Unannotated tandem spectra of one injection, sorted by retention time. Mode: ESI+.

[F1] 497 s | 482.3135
482.318 / 4%
284.264 / 11%
283.263 / 100%
227.202 / 13%

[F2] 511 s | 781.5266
781.524 / 100%

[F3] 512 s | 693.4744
693.475 / 100%
133.089 / 1%

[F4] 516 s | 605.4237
605.423 / 100%

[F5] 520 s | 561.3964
561.396 / 100%

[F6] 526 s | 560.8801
377.214 / 48%
333.186 / 33%
289.164 / 40%
177.112 / 57%
166.092 / 45%
144.076 / 81%
133.088 / 100%

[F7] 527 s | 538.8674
525.282 / 27%
463.255 / 31%
377.212 / 51%
334.194 / 36%
333.188 / 66%
221.138 / 33%
177.111 / 54%
166.091 / 29%
144.077 / 100%
133.085 / 81%

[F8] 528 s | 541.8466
541.845 / 100%
377.213 / 15%
333.187 / 14%
177.110 / 7%
133.086 / 7%

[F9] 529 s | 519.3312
519.330 / 100%
517.370 / 18%
377.212 / 8%
359.209 / 6%
289.163 / 4%
282.280 / 4%
181.002 / 5%
177.112 / 8%
162.990 / 6%
133.087 / 4%

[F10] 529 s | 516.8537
377.212 / 46%
333.190 / 49%
311.292 / 29%
289.163 / 38%
282.281 / 35%
221.140 / 26%
177.111 / 54%
166.093 / 26%
144.076 / 66%
133.084 / 100%

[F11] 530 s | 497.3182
497.317 / 100%
494.806 / 4%
481.267 / 4%
377.214 / 9%
333.189 / 12%
289.160 / 8%
188.102 / 6%
177.112 / 8%
144.076 / 12%
133.084 / 13%

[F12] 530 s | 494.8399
427.207 / 47%
419.225 / 34%
375.201 / 41%
334.182 / 40%
333.185 / 76%
289.161 / 52%
221.138 / 53%
177.112 / 87%
144.077 / 71%
133.085 / 100%

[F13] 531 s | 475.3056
475.305 / 100%
473.348 / 16%
421.236 / 5%
377.213 / 5%
333.190 / 8%
289.162 / 8%
283.280 / 4%
282.277 / 37%
177.114 / 9%
133.086 / 8%

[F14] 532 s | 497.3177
497.316 / 100%
427.207 / 7%
417.166 / 6%
333.190 / 6%
221.142 / 7%
177.114 / 8%
166.086 / 7%
144.076 / 6%

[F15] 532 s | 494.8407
333.187 / 49%
282.280 / 100%
221.138 / 33%
177.108 / 40%
166.087 / 36%
133.087 / 58%

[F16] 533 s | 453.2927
453.293 / 100%
450.784 / 6%
377.211 / 6%
333.193 / 5%
289.163 / 6%
207.053 / 5%
177.113 / 9%
166.090 / 5%
133.086 / 8%

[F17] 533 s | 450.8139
419.229 / 51%
377.212 / 45%
369.301 / 45%
333.182 / 63%
287.150 / 38%
221.138 / 57%
177.111 / 84%
166.090 / 68%
144.075 / 46%
133.087 / 100%

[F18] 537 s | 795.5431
795.541 / 100%

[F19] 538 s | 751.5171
751.517 / 100%
133.085 / 2%

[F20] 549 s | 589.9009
377.209 / 68%
333.188 / 53%
289.162 / 47%
233.187 / 46%
221.143 / 49%
188.102 / 52%
177.113 / 64%
166.092 / 100%
144.079 / 61%
133.085 / 84%

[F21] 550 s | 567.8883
471.341 / 20%
377.213 / 32%
333.187 / 47%
221.140 / 33%
197.232 / 23%
188.103 / 28%
177.112 / 100%
166.088 / 27%
144.077 / 61%
133.086 / 89%

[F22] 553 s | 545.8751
377.210 / 39%
375.201 / 24%
333.187 / 43%
308.296 / 33%
289.153 / 26%
177.112 / 100%
166.089 / 53%
155.098 / 25%
144.076 / 37%
133.087 / 74%

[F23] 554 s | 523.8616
463.252 / 20%
377.213 / 36%
289.161 / 30%
221.137 / 50%
188.100 / 27%
178.112 / 25%
177.111 / 64%
166.086 / 21%
144.077 / 49%
133.085 / 100%

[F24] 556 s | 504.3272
504.326 / 100%
501.829 / 4%
377.218 / 4%
333.186 / 5%
289.163 / 2%
199.097 / 2%
177.111 / 9%
166.090 / 5%
144.074 / 5%
133.086 / 7%

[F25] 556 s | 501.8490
481.263 / 30%
377.214 / 45%
333.190 / 40%
331.171 / 20%
289.163 / 26%
287.151 / 22%
177.112 / 48%
166.091 / 31%
144.077 / 50%
133.087 / 100%

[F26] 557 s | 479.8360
419.227 / 24%
378.221 / 19%
377.215 / 22%
333.191 / 41%
331.175 / 24%
289.159 / 21%
177.113 / 68%
166.090 / 45%
144.076 / 51%
133.086 / 100%

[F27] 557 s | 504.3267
504.326 / 100%
501.374 / 4%
377.211 / 5%
221.135 / 5%
177.110 / 8%
144.076 / 8%
133.084 / 9%

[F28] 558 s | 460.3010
460.300 / 100%
457.796 / 6%
457.294 / 10%
437.236 / 7%
377.218 / 10%
177.110 / 8%
166.090 / 5%
144.079 / 4%

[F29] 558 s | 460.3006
460.300 / 100%
457.781 / 4%
457.306 / 5%
421.236 / 3%
377.216 / 4%
333.185 / 4%
177.110 / 5%
166.088 / 2%
144.074 / 4%
133.087 / 6%

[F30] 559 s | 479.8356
419.229 / 49%
378.218 / 48%
377.214 / 100%
333.186 / 100%
303.147 / 42%
221.136 / 76%
188.096 / 45%
177.110 / 80%
166.086 / 70%
144.076 / 48%

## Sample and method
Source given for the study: Homo sapiens
Instrument: maXis
Health: no asthma
Material: child mattress dust
Dataset: Mattress Dust
